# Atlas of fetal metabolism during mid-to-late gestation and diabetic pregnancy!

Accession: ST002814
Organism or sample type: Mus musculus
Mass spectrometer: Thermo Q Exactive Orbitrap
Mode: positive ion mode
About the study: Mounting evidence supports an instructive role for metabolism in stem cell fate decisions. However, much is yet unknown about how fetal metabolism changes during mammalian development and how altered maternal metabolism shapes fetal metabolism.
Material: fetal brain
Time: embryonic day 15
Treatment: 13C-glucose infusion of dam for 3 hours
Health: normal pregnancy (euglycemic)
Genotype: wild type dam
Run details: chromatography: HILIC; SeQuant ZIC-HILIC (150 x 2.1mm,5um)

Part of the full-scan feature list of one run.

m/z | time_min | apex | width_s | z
167.0810 | 25.21 | 4.5e3 | 196 | -
240.1348 | 25.21 | 4.1e3 | 129 | -
209.1527 | 25.21 | 3.9e3 | 211 | -
181.1216 | 25.27 | 4.7e3 | 221 | -
332.3295 | 25.33 | 4.1e3 | 14 | -
180.1125 | 25.33 | 3.9e3 | 47 | -
331.1722 | 25.33 | 3.7e3 | 72 | -
171.1198 | 25.39 | 7.4e3 | 25 | -
224.0906 | 25.39 | 4.7e3 | 147 | -
347.1946 | 25.39 | 3.7e3 | 65 | -
230.2468 | 25.45 | 5.6e4 | 43 | 1
212.0139 | 25.45 | 2.5e4 | 21 | -
212.0735 | 25.45 | 7.1e3 | 64 | -
177.0851 | 25.45 | 4.7e3 | 162 | -
299.1587 | 25.45 | 4.3e3 | 28 | -
331.1844 | 25.45 | 3.7e3 | 87 | -
184.0961 | 25.45 | 3.6e3 | 47 | -
159.1486 | 25.51 | 8.0e3 | 218 | -
319.1648 | 25.51 | 4.6e3 | 115 | -
422.1824 | 25.51 | 4.1e3 | 49 | -
138.0545 | 25.51 | 3.9e3 | 64 | -
300.9266 | 25.51 | 3.8e3 | 36 | -
304.2984 | 25.57 | 1.3e4 | 57 | -
230.1297 | 25.57 | 5.0e3 | 39 | -
141.0654 | 25.57 | 4.4e3 | 40 | -
212.1739 | 25.63 | 3.4e4 | 28 | -
212.0099 | 25.63 | 3.2e4 | 14 | -
218.1094 | 25.63 | 4.8e3 | 151 | -
239.2357 | 25.63 | 4.4e3 | 141 | -
161.1166 | 25.63 | 4.0e3 | 108 | -
343.2041 | 25.69 | 4.7e3 | 97 | -
287.2202 | 25.69 | 3.9e3 | 187 | -
240.1219 | 25.69 | 3.9e3 | 25 | -
247.2252 | 25.69 | 3.8e3 | 29 | -
366.2088 | 25.81 | 4.5e3 | 151 | -
229.1258 | 25.81 | 4.4e3 | 172 | -
146.1170 | 25.81 | 4.4e3 | 120 | -
268.1530 | 25.81 | 3.9e3 | 155 | -
179.1060 | 25.81 | 3.8e3 | 100 | -
104.0590 | 25.86 | 4.7e3 | 18 | -
120.0806 | 25.86 | 3.8e3 | 35 | -
202.2157 | 25.93 | 2.2e4 | 43 | -
91.0544 | 25.93 | 5.1e3 | 72 | -
385.1449 | 25.93 | 3.9e3 | 100 | -
239.1278 | 25.98 | 4.9e3 | 92 | -
140.0701 | 25.98 | 4.4e3 | 191 | -
215.1381 | 25.98 | 4.4e3 | 132 | -
269.2097 | 25.98 | 3.7e3 | 50 | -
333.1875 | 25.98 | 3.6e3 | 25 | -
212.1268 | 26.04 | 4.0e4 | 64 | -
212.0636 | 26.04 | 2.1e4 | 39 | -
171.1198 | 26.04 | 7.7e3 | 28 | -
239.1779 | 26.04 | 4.1e3 | 32 | -
490.9777 | 26.11 | 5.8e3 | 32 | -
171.1047 | 26.11 | 5.8e3 | 57 | -
492.9743 | 26.11 | 4.1e3 | 18 | -
171.1370 | 26.16 | 2.3e4 | 46 | -
228.2676 | 26.16 | 8.1e3 | 85 | -
104.0822 | 26.16 | 5.0e3 | 71 | -
204.0857 | 26.16 | 4.0e3 | 32 | -
212.0096 | 26.22 | 2.2e4 | 14 | -
241.1786 | 26.22 | 3.8e3 | 139 | -
341.2165 | 26.28 | 4.6e3 | 93 | -
141.1017 | 26.28 | 4.5e3 | 232 | -
251.1263 | 26.28 | 4.2e3 | 92 | -
343.2039 | 26.28 | 4.2e3 | 63 | -
241.2153 | 26.28 | 4.2e3 | 39 | -
253.1468 | 26.28 | 4.1e3 | 50 | -
214.2520 | 26.34 | 5.1e3 | 102 | -
116.1069 | 26.34 | 4.7e3 | 120 | -
211.0959 | 26.34 | 4.4e3 | 32 | -
194.1285 | 26.34 | 4.3e3 | 177 | -
324.1426 | 26.34 | 4.3e3 | 228 | -
171.1233 | 26.34 | 4.1e3 | 39 | -
327.0762 | 26.40 | 5.5e3 | 43 | -
570.4544 | 26.40 | 4.2e3 | 25 | -
171.1197 | 26.46 | 8.2e3 | 25 | -
219.1946 | 26.46 | 4.9e3 | 179 | -
177.0852 | 26.46 | 4.7e3 | 60 | -
238.1986 | 26.46 | 4.5e3 | 136 | -
204.1589 | 26.46 | 4.2e3 | 63 | -
179.1059 | 26.46 | 4.0e3 | 25 | -
213.1949 | 26.52 | 4.8e3 | 53 | -
164.0911 | 26.52 | 4.3e3 | 49 | -
209.0593 | 26.52 | 4.1e3 | 21 | -
138.0909 | 26.52 | 4.0e3 | 105 | -
149.0593 | 26.52 | 4.0e3 | 35 | -
205.1176 | 26.52 | 3.8e3 | 42 | -
214.2158 | 26.57 | 5.8e3 | 45 | -
199.0961 | 26.57 | 4.4e3 | 64 | -
210.0711 | 26.57 | 3.6e3 | 59 | -
212.0709 | 26.63 | 6.2e3 | 70 | -
218.1095 | 26.63 | 4.3e3 | 24 | -
187.2242 | 26.69 | 5.1e3 | 88 | -
158.1898 | 26.75 | 3.2e4 | 73 | -
212.0099 | 26.75 | 1.7e4 | 14 | -
200.2364 | 26.75 | 8.3e3 | 113 | -
171.1194 | 26.81 | 6.6e3 | 45 | -
215.1568 | 26.81 | 4.2e3 | 250 | -
212.1302 | 26.87 | 2.6e4 | 24 | -
